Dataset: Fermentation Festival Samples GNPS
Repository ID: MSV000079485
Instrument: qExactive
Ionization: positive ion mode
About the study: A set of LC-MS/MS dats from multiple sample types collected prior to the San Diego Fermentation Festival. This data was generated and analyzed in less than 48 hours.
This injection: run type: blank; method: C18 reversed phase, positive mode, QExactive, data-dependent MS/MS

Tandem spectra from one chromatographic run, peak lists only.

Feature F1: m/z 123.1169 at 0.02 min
```
MZ:105.034, h:29
MZ:108.058, h:2
MZ:123.117, h:100
```

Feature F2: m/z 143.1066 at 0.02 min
```
MZ:107.086, h:35
MZ:125.060, h:21
MZ:125.096, h:87
MZ:128.062, h:32
MZ:143.107, h:100
```

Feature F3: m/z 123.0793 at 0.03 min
```
MZ:105.034, h:71
MZ:111.873, h:4
MZ:121.102, h:8
MZ:123.080, h:100
```

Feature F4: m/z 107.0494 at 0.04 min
```
MZ:105.045, h:14
MZ:105.070, h:69
MZ:107.049, h:100
```

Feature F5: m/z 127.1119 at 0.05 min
```
MZ:109.029, h:10
MZ:109.065, h:28
MZ:109.101, h:100
MZ:127.112, h:37
```

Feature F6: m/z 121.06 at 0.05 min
```
MZ:103.055, h:41
MZ:105.045, h:11
MZ:105.070, h:100
MZ:119.086, h:17
```

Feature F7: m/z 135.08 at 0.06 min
```
MZ:105.070, h:9
MZ:107.049, h:19
MZ:107.086, h:100
MZ:109.065, h:5
MZ:117.070, h:4
MZ:119.086, h:11
MZ:135.081, h:22
```

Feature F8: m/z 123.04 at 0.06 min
```
MZ:105.034, h:100
MZ:108.057, h:17
MZ:108.067, h:5
```

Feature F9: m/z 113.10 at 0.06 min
```
MZ:113.023, h:21
MZ:113.060, h:100
MZ:113.096, h:85
```

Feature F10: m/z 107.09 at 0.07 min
```
MZ:105.045, h:24
MZ:105.070, h:100
```

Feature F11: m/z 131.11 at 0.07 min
```
MZ:103.039, h:23
MZ:103.055, h:98
MZ:103.076, h:100
MZ:113.060, h:37
MZ:131.106, h:91
```

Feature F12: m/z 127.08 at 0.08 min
```
MZ:109.029, h:8
MZ:109.065, h:31
MZ:109.102, h:100
```
